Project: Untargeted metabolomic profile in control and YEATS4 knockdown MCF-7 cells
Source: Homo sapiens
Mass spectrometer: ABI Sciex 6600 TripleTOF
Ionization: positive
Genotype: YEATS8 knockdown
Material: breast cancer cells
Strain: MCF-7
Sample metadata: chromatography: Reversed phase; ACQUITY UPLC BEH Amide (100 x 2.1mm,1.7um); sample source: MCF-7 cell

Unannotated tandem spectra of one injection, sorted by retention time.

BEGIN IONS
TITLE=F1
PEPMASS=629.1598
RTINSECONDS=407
66.9078 17
98.0343 17
133.0556 17
136.0699 33
142.0791 17
159.8802 17
169.0512 17
202.1126 100
204.0975 33
206.0960 50
348.0958 83
409.0371 33
427.0148 50
428.0522 91
END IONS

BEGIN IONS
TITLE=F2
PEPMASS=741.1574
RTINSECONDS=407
61.9940 2
95.9789 2
97.0364 2
108.0459 2
117.8353 2
126.0626 2
138.0591 7
144.0643 5
168.0659 7
186.0843 14
204.0955 100
205.1026 3
405.0251 10
428.0551 3
END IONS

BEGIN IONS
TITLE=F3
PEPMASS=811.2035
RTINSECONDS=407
97.0322 3
138.0558 5
168.0714 6
186.0843 12
204.0955 100
405.0223 8
406.0326 2
407.0301 2
407.1747 7
608.1339 2
END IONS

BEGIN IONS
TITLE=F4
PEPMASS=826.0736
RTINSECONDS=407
97.0295 9
204.0955 8
274.9841 4
292.9930 3
307.0450 4
325.0569 2
405.0308 83
407.1888 1
484.9992 24
501.0663 4
679.0016 1
697.0124 1
711.0742 5
809.0480 100
END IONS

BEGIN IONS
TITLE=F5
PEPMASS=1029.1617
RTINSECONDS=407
96.0505 1
97.0295 1
138.0657 1
168.0696 2
186.0882 2
204.0934 41
405.0308 11
484.9992 3
501.0569 2
608.1130 31
697.0236 2
806.5436 2
809.0521 100
1012.1301 15
END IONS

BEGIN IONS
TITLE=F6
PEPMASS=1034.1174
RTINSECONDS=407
186.0863 3
204.0934 12
210.7646 1
226.0718 1
242.9571 1
244.2732 1
427.0119 27
608.1061 7
630.0931 40
809.0521 18
831.0292 100
835.3210 3
1012.1256 5
1034.1161 7
END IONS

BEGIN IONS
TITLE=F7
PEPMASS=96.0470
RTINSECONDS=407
41.0403 77
42.0348 10
44.0157 10
44.9220 9
47.0682 9
47.9040 10
50.0201 9
51.0240 10
53.0034 9
67.0445 10
68.0506 20
78.0355 20
79.0193 10
96.0475 100
END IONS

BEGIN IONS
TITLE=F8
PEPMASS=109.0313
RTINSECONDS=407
40.0346 43
43.9896 43
44.9813 43
50.0479 43
53.0372 100
54.9215 43
56.9638 50
57.9277 43
58.0465 43
65.0209 50
76.9567 50
81.0333 100
96.0489 100
102.0272 50
END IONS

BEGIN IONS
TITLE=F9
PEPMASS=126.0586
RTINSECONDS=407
41.0430 16
42.0330 32
43.0182 32
44.0521 16
50.0400 16
53.0402 16
56.0563 16
68.0529 48
69.0582 32
70.0651 32
80.0521 48
81.0447 32
84.0477 48
96.0461 100
END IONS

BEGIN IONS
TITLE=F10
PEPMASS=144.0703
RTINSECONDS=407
43.0191 14
44.0129 14
45.0351 14
53.0382 19
55.0153 14
69.0360 100
70.0298 23
71.0508 23
72.0470 19
80.0508 19
81.0346 41
83.0496 14
97.0307 14
99.0442 23
END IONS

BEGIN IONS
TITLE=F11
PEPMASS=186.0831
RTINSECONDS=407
43.0182 23
68.0506 18
69.0337 31
70.0663 26
80.0508 22
81.0371 25
84.0452 31
96.0461 100
97.0307 25
98.0620 44
109.0296 31
126.0592 44
138.0588 93
144.0691 43
END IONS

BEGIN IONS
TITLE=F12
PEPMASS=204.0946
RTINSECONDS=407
43.0191 7
68.0517 6
69.0349 15
70.0663 7
80.0521 10
81.0346 13
84.0465 30
96.0475 94
97.0307 16
98.0634 32
109.0311 14
126.0592 37
138.0604 100
144.0708 30
END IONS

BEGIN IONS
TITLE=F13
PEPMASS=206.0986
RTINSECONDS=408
60.0454 8
69.0349 16
70.0663 13
81.0346 23
84.0452 39
96.0461 68
97.0307 19
98.0634 31
108.0472 8
109.0355 12
126.0592 36
138.0604 100
140.0641 21
144.0708 33
END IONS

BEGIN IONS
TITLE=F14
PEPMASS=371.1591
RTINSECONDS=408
57.0699 16
69.0337 16
84.0452 24
96.0461 16
97.0307 24
98.0634 16
101.0614 24
111.0448 33
126.0576 52
129.0558 33
138.0588 100
144.0759 16
158.0477 16
168.0638 16
END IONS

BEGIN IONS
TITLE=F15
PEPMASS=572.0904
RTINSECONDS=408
55.9501 11
58.9020 11
64.9054 11
96.0489 11
97.0307 55
126.0607 33
138.0588 100
168.0674 33
227.0761 22
240.2588 22
274.9766 22
290.2206 22
405.0186 22
439.3513 22
END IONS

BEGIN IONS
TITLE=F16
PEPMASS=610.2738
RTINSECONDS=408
126.0560 5
138.0621 14
139.0580 5
144.0691 7
168.0711 14
169.0765 4
186.0801 33
187.0841 8
188.0869 16
204.0950 100
205.0981 22
206.0997 29
355.0888 3
407.1880 7
END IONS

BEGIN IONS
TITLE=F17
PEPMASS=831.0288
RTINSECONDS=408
97.0293 6
138.0621 6
144.0657 6
168.0747 9
170.0775 6
186.0820 11
187.0899 14
188.0812 6
204.0971 30
205.1062 6
206.0976 22
315.0226 6
355.0835 6
427.0110 100
END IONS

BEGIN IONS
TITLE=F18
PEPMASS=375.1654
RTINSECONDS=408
47.9381 11
70.0674 100
84.0813 11
110.0371 11
112.0854 11
117.0720 11
127.0964 16
128.0535 11
136.0647 16
145.0610 16
155.0899 16
184.0135 11
203.0684 11
260.1008 16
END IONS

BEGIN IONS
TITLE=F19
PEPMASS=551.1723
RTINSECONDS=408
49.9446 2
121.0342 2
136.0647 64
144.0674 2
177.0405 2
186.0820 3
204.0971 3
257.0815 2
339.1466 3
347.0209 2
348.0872 100
353.1423 2
422.0941 3
551.1707 4
END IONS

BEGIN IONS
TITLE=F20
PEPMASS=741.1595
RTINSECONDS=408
60.0475 1
97.0307 1
98.0620 1
135.1384 1
138.0571 6
144.0674 2
168.0656 3
186.0801 17
187.0899 1
204.0910 100
205.1002 2
210.8580 1
405.0215 7
608.1188 2
END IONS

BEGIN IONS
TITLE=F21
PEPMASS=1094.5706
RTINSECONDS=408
204.0971 7
343.3003 3
348.0820 5
364.8905 3
366.3200 2
485.4874 3
600.0155 3
672.1221 3
733.3514 3
756.5651 3
787.4783 3
874.4808 3
975.4946 3
1094.5692 100
END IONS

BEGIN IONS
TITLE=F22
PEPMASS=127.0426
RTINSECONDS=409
43.0182 21
45.0021 21
46.9228 21
47.9497 21
51.0602 21
53.0392 25
54.0470 21
55.0184 21
61.9276 25
68.0517 25
81.0346 100
85.0791 50
109.0120 25
120.9446 50
END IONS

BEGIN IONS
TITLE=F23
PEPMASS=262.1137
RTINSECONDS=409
44.0503 15
70.0287 15
74.0275 15
76.0385 15
84.0465 88
86.0997 66
130.0540 78
133.0635 23
142.0370 15
147.0891 15
158.9572 15
170.0519 15
184.9700 100
202.9824 23
END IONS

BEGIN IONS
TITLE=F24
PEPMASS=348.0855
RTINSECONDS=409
97.0321 4
136.0664 100
END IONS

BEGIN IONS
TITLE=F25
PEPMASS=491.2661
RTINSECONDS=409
97.0321 4
119.0372 2
136.0664 100
END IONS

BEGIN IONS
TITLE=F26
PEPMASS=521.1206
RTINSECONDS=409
140.0242 18
149.0454 27
177.0331 36
184.0136 18
215.0479 18
243.0596 45
245.0686 100
259.0503 18
277.0570 95
318.0757 18
343.0609 18
349.0792 18
400.0703 18
418.0876 27
END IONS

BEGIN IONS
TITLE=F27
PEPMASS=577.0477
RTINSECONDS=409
40.0115 10
97.0335 100
123.0556 10
125.0058 10
134.1144 10
142.1291 10
173.0190 10
176.9957 10
186.0744 10
277.0570 19
292.9853 19
307.0445 29
405.0386 48
477.0708 19
END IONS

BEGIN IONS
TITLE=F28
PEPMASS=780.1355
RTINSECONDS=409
60.0443 1
126.0624 2
138.0588 7
144.0708 9
168.0711 11
186.0840 57
204.0931 100
376.1084 2
405.0160 1
END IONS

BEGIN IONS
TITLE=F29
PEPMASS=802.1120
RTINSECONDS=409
168.0565 4
172.8527 4
204.0911 12
221.9843 4
226.0798 8
263.7331 4
283.2552 4
299.7157 4
313.0652 4
316.0013 4
348.0769 12
427.0025 100
599.0041 29
630.0992 16
END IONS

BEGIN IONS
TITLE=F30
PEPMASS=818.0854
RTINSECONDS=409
40.0115 3
83.1176 3
118.1129 3
160.0897 3
194.8600 3
254.1696 3
426.9967 10
442.9644 7
502.9674 7
517.0269 7
598.9800 7
614.9899 100
646.0596 24
802.4446 7
END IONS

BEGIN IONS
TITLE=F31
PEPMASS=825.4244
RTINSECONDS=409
97.0307 14
124.1321 5
131.9392 5
166.9416 5
201.8227 5
405.0188 58
484.9984 14
517.0109 9
615.0073 19
616.3952 9
646.0596 9
727.4343 23
809.0468 78
825.4262 100
END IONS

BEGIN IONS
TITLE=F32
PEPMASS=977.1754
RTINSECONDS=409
204.1012 7
225.7398 4
348.0847 18
405.0244 11
427.0141 41
523.2899 7
524.2901 7
573.1585 11
630.1027 100
657.2527 7
727.4229 7
774.0917 56
809.0468 7
825.4424 18
END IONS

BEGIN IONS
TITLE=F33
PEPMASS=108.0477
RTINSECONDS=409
40.9711 21
43.9468 21
44.9145 21
46.0747 21
49.8960 21
53.0423 25
53.9149 21
58.0787 21
58.9289 21
62.9291 21
78.0454 25
80.0571 25
81.0485 100
93.0603 25
END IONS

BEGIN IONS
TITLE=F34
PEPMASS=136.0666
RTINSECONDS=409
40.0204 1
55.0330 2
65.0153 2
67.0307 11
77.0122 2
82.0422 2
91.0539 1
92.0261 24
94.0431 15
109.0531 6
119.0387 100
136.0647 52
END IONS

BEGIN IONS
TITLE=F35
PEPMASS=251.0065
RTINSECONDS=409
44.0381 2
59.0488 4
69.0361 6
78.9869 4
84.0465 10
119.0418 16
130.0556 10
136.0697 6
152.0718 6
158.9554 100
176.9658 8
196.9727 8
223.9864 22
225.9679 4
END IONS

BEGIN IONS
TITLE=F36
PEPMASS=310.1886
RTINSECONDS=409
60.9922 5
70.0663 100
76.0214 7
78.0181 26
84.0439 12
98.0620 15
116.0721 30
118.0197 5
126.0592 22
130.0508 7
146.0105 5
164.0309 10
167.1232 4
213.1314 75
END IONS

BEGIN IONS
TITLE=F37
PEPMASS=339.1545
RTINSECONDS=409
60.0443 12
70.0663 16
78.0169 8
84.0478 8
86.0971 8
98.0620 8
116.0705 8
126.0576 16
130.0524 12
136.0664 100
138.0605 16
144.0675 40
186.0840 12
213.1314 27
END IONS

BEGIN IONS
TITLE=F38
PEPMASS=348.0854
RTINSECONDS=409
97.0307 5
136.0664 100
END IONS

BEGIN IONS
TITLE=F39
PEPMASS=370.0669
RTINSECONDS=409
97.0321 3
119.0387 2
136.0664 100
158.0495 2
END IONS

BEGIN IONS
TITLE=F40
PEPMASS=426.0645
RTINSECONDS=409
97.0307 12
136.0664 100
250.1015 1
END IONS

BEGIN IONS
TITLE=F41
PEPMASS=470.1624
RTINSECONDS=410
97.0335 16
136.0680 100
179.0527 16
208.0655 57
226.0798 16
227.1080 27
238.0811 52
243.0553 16
256.0956 27
274.1011 22
291.0712 49
386.1084 77
416.1301 22
434.1471 22
END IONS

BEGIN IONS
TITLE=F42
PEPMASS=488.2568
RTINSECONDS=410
70.0298 9
84.0800 24
116.0705 14
129.1054 100
208.0655 9
209.1006 9
226.1263 58
244.1366 41
355.1736 19
373.1950 19
386.1112 14
391.1952 14
470.2440 19
488.2505 72
END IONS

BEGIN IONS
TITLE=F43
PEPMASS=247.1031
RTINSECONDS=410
41.0394 1
56.0542 2
80.0571 1
83.0381 2
84.0465 3
94.0703 1
112.0452 2
119.0402 4
136.0663 100
148.0656 7
149.0780 3
174.0891 2
190.0774 2
202.0763 3
END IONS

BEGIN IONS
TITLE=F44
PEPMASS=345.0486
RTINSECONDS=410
44.0502 3
45.0351 3
57.0391 3
70.0651 14
84.0465 4
98.9868 100
123.0556 5
127.0900 22
136.0663 38
148.0707 4
173.0966 21
229.0946 4
230.0720 5
247.1033 6
END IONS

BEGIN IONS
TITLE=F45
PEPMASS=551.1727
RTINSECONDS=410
53.0331 7
71.9611 7
78.9519 7
94.0322 7
98.9868 53
124.0006 7
127.0900 7
136.0663 68
141.0104 7
156.0330 14
173.1003 14
289.0749 14
345.1071 14
348.0793 100
END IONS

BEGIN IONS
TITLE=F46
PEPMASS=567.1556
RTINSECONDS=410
76.0409 14
136.0663 14
211.0315 14
213.0267 21
231.0536 21
232.0609 14
233.0446 14
258.0649 14
259.0547 14
363.0726 28
436.1081 21
437.0918 21
438.1061 100
492.1273 54
END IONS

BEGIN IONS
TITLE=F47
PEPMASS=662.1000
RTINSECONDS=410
45.0219 33
97.0334 33
123.0634 33
136.0680 33
147.0805 33
195.1092 67
226.0988 33
231.0493 33
234.0970 33
335.0594 67
426.0416 67
438.1149 67
492.1148 100
567.2955 67
END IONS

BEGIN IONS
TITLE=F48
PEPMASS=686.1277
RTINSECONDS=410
136.0680 30
232.0930 20
250.1036 4
296.9678 2
314.9752 3
348.0898 3
428.0542 100
444.1126 3
450.0349 17
524.0807 94
542.0953 31
546.0651 4
564.0732 14
664.1448 4
END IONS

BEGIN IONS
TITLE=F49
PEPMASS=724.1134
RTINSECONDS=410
136.0630 24
170.8261 4
232.0908 8
250.1058 37
296.9726 8
314.9901 11
394.9733 8
450.0259 52
488.0237 19
546.0750 15
564.0666 33
584.0604 22
602.0621 100
724.1135 19
END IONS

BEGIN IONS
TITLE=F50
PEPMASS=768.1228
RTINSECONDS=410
136.0647 34
164.0615 6
232.0951 6
250.1014 8
261.1422 8
354.0805 8
428.0513 14
452.0615 8
532.0349 48
558.2672 8
602.0621 8
628.0545 42
646.0701 100
768.1244 30
END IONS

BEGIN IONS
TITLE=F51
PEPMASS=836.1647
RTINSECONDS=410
136.0630 7
204.0890 7
261.1376 7
302.7524 7
428.0513 10
524.0807 28
532.0349 10
542.0855 39
628.0510 10
645.0596 7
646.0629 13
664.1376 100
714.0778 7
768.4126 16
END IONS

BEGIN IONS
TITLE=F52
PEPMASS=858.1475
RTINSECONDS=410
205.8717 2
212.8668 3
349.0817 3
450.0408 3
524.0776 3
529.0859 3
542.0986 5
546.0487 8
564.0732 100
664.1557 8
686.1306 37
706.2242 3
718.0716 7
736.0674 10
END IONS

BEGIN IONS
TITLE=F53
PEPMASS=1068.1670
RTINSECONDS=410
136.0614 2
339.9779 2
348.0741 2
388.3511 2
428.0600 2
524.0872 8
542.0888 12
564.0866 3
662.1074 2
664.1448 100
858.4672 2
946.0912 2
1068.1536 12
END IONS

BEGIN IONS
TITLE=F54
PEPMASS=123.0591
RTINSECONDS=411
42.0339 2
53.0423 10
78.0355 38
79.0443 2
80.0521 100
96.0503 2
106.0319 2
123.0603 18
END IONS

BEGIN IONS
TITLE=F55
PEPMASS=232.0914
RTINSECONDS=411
70.0686 34
78.0405 16
80.0496 67
85.0259 16
97.0307 33
123.0587 22
136.0647 100
148.0656 22
162.0784 22
173.0762 29
186.0935 16
204.0991 42
214.0803 49
232.0951 22
END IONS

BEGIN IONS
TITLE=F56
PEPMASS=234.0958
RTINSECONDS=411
41.0394 1
45.0351 3
56.0521 11
78.0330 2
80.0496 7
83.0394 3
84.0452 18
96.0489 2
106.0319 5
111.0507 2
112.0408 2
123.0603 100
155.0759 2
173.0836 3
END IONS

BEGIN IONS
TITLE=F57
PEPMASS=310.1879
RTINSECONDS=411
70.0663 100
76.0213 9
78.0181 20
84.0477 9
97.0279 3
98.0633 16
116.0735 22
118.0151 5
126.0576 13
130.0540 7
146.0104 3
164.0219 8
180.0714 3
213.1313 61
END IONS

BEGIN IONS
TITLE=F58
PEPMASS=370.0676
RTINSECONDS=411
70.0674 21
73.0645 8
78.0181 12
97.0320 21
98.0606 12
116.0750 12
119.0141 52
120.9692 98
126.0607 16
136.0680 28
158.0495 100
213.1273 46
235.0117 12
250.1058 32
END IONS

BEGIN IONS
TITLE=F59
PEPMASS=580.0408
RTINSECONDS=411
97.0279 7
136.0680 63
232.0887 13
250.1103 5
312.9382 7
348.0898 34
351.9760 7
386.0337 9
408.0506 7
428.0542 100
466.0021 57
484.0022 9
524.0582 9
562.0324 7
END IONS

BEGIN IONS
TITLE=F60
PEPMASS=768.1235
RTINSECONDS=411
97.0362 9
136.0647 39
232.0865 9
250.0992 12
261.1399 32
314.9802 16
392.9816 9
428.0513 12
450.0379 66
532.0284 67
546.0552 21
564.0732 51
628.0615 75
646.0665 100
END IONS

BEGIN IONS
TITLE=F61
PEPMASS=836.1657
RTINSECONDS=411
145.9017 2
203.1946 2
261.1399 3
428.0629 5
524.0679 23
532.0446 6
542.0888 39
617.0685 3
627.0933 3
628.0545 8
646.0916 6
664.1412 100
768.1439 6
768.4126 8
END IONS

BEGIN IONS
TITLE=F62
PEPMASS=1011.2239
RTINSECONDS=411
524.0776 3
542.0921 7
662.0893 1
664.1448 100
1011.2250 2
END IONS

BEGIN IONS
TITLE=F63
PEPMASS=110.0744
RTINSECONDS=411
42.0358 9
43.9803 9
45.9888 9
47.9624 9
48.9652 9
54.0346 43
56.0500 73
66.0346 22
69.0477 22
81.0473 32
82.0588 22
83.0650 100
86.0267 11
93.0508 43
END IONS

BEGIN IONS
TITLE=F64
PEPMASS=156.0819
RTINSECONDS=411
41.0403 1
56.0489 10
66.0346 1
68.0506 5
81.0460 11
82.0537 20
83.0624 67
93.0467 38
95.0639 15
110.0755 100
111.0596 1
END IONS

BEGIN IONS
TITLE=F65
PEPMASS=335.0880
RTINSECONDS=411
75.0442 3
81.0346 13
82.0549 3
83.0624 7
85.0311 2
93.0440 5
98.9868 100
109.0281 12
110.0755 12
123.0572 11
127.0441 5
163.0675 3
173.0264 16
261.0445 5
END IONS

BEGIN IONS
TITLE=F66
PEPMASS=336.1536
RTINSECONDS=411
74.0238 3
84.0478 46
87.0569 10
98.9854 21
109.0296 3
116.0357 3
126.0592 100
133.0651 25
138.0555 15
144.0674 3
168.0711 3
181.0686 2
186.0821 5
204.0971 5
END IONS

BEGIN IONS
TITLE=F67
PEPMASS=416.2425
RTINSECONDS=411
70.0663 11
112.0928 4
126.0592 5
158.0954 4
175.1253 9
186.0936 4
212.1436 4
255.1518 16
312.1780 4
374.2164 4
381.1975 3
386.2271 4
399.2077 6
416.2446 100
END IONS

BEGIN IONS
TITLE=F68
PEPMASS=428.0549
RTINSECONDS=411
54.9246 2
70.0663 3
97.0334 5
101.0543 2
121.1069 2
123.0556 5
129.1069 2
136.0663 100
255.1608 3
330.0594 3
348.0820 11
366.2179 3
381.2030 3
416.2446 18
END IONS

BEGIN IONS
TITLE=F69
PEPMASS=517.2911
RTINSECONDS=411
70.0710 7
97.0307 10
109.1015 7
129.1037 30
136.0680 16
168.0711 7
185.0980 22
200.1490 10
217.1261 7
262.1538 10
314.1851 21
333.1919 10
348.0899 10
517.2920 100
END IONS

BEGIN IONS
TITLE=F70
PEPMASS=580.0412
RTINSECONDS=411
136.0680 23
136.9366 9
232.0973 14
232.9588 9
250.1014 9
273.1386 9
312.9333 18
330.9536 9
348.0768 18
386.0282 23
408.0421 14
428.0572 18
466.0052 100
562.0258 14
END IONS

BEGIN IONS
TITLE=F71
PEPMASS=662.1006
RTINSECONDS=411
107.0808 33
123.0572 67
136.0663 67
184.0746 33
201.1364 33
241.8495 33
244.1146 33
247.0989 33
255.3022 33
316.1761 33
342.1971 33
426.0446 67
466.0082 100
522.0559 67
END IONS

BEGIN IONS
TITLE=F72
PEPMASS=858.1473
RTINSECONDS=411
202.0843 2
223.0912 2
250.1036 5
273.2385 2
291.0448 2
348.0872 5
349.0974 5
450.0290 9
546.0554 11
564.0700 100
664.1594 5
686.1234 38
718.0717 7
736.0828 11
END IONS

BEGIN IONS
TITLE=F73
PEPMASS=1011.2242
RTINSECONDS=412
524.0873 2
542.0922 6
564.0867 3
664.1486 100
1011.2207 4
END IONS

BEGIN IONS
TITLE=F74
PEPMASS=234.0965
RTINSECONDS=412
56.0510 10
78.0355 4
80.0521 7
83.0394 3
84.0465 18
96.0489 1
101.0642 1
106.0334 4
111.0567 1
112.0408 2
123.0603 100
151.8690 1
155.0759 3
173.0929 1
END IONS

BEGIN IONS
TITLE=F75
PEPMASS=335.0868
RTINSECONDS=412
69.0337 1
75.0467 1
81.0371 7
85.0298 3
97.0279 1
98.9868 100
109.0325 16
123.0587 6
127.0425 5
145.0525 2
155.0130 1
163.0639 2
173.0300 9
261.0468 3
END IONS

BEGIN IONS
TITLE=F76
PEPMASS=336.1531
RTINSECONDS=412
74.0250 3
81.0346 3
84.0465 54
87.0569 11
98.9854 42
109.0311 4
116.0357 3
126.0592 100
133.0651 30
138.0572 13
144.0776 4
168.0711 5
181.0629 3
204.0891 4
END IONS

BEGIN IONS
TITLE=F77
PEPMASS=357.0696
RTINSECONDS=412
60.0454 13
70.0569 13
82.0180 13
84.0478 52
98.9868 52
126.0607 100
133.0634 26
176.9957 65
186.0782 26
195.0091 88
203.0584 65
265.0219 65
283.0329 52
338.3267 26
END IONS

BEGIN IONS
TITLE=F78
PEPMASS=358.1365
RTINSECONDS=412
72.0852 8
72.9144 8
123.0556 100
135.0567 8
143.0336 71
165.0530 8
177.0013 8
178.0030 8
194.1035 8
243.0990 42
285.1268 17
313.1148 25
314.1477 17
358.1408 34
END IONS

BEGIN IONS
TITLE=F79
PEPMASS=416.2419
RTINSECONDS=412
70.0663 12
115.0869 3
116.0720 2
140.0890 2
158.0937 2
175.1272 4
212.1457 4
242.1271 2
255.1585 20
312.1730 4
381.2003 6
386.2409 3
399.2161 10
416.2446 100
END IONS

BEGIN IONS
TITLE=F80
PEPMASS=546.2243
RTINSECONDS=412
97.0307 7
126.0576 7
136.0663 37
138.0605 14
144.0708 7
168.0729 7
204.0910 61
222.1120 7
232.0866 14
264.1166 11
348.0846 14
366.1453 11
428.0514 100
524.0905 11
END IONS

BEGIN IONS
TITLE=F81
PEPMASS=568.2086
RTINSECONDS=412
177.0424 80
184.0822 20
211.0805 40
231.0515 40
283.7142 40
305.0652 40
306.0896 40
318.0831 60
421.1044 100
439.1039 80
475.1204 60
492.1055 40
493.1286 60
550.1450 60
END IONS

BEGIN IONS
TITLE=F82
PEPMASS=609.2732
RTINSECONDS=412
138.0572 21
144.0708 15
186.0840 26
187.0803 21
204.0891 42
205.0921 47
399.1796 21
417.2029 15
468.2012 15
486.1999 15
568.2265 62
573.2526 15
591.1702 100
609.2803 59
END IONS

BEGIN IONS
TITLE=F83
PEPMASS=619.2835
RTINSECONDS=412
123.0603 12
171.1202 12
205.1002 12
227.0783 12
233.1154 12
304.1626 12
316.1286 65
387.1639 100
421.2601 12
473.2047 17
486.2402 23
591.1839 23
609.3046 12
616.4369 12
END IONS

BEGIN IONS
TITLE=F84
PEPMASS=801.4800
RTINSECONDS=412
73.9477 1
84.0851 1
155.0882 1
235.7664 1
243.0881 1
290.1320 1
316.1286 1
387.1695 2
413.2338 1
619.3434 2
673.4089 1
706.9229 1
792.4395 1
801.4852 100
END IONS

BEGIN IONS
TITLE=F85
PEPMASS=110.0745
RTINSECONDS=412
42.0348 24
50.9578 12
54.0346 12
56.0531 83
66.0391 49
67.0422 12
69.0477 12
81.0510 37
82.0549 83
83.0637 100
89.0296 12
93.0494 37
98.9980 12
110.0710 24
END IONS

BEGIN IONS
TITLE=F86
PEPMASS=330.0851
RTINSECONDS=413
56.0531 67
69.0676 33
98.9854 67
136.0695 67
201.0486 67
237.0390 67
255.0529 67
256.0347 67
266.0821 67
278.0917 67
285.0673 100
298.0536 67
312.0810 100
313.0624 67
END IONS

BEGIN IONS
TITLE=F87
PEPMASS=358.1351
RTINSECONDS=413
46.0518 5
62.9893 5
84.0451 11
123.0555 100
143.0352 70
225.0876 11
238.0831 16
243.1055 72
266.0225 11
313.1172 11
314.1401 11
330.0847 11
341.1060 21
358.1300 43
END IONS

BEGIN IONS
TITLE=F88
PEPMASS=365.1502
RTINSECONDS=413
84.0464 39
86.0605 26
114.0594 26
123.0602 26
130.0507 26
132.0715 26
136.0646 26
137.0714 26
142.0536 26
156.0768 26
160.0664 26
172.0719 26
180.1016 26
216.0960 100
END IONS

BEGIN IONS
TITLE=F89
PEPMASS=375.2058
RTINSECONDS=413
84.0812 61
100.0396 19
102.0598 49
115.0884 19
116.0750 29
129.1021 100
130.0988 29
136.0663 19
147.1163 53
203.1544 19
213.1272 19
251.2895 19
258.1461 39
375.2010 72
END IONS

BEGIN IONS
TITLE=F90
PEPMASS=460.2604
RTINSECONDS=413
70.0686 10
84.0838 10
101.1122 10
116.0720 5
123.0602 5
129.1037 100
171.0760 10
216.1414 32
244.1782 10
258.1664 10
309.1731 20
327.1829 10
363.1876 10
442.2486 10
END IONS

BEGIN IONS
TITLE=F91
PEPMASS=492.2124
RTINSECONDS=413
65.0527 20
73.0308 30
85.0336 20
97.0306 100
115.0401 96
129.1053 20
133.0520 50
145.0508 50
156.0873 20
163.0711 40
177.0423 20
241.0785 30
259.0885 30
295.1154 30
END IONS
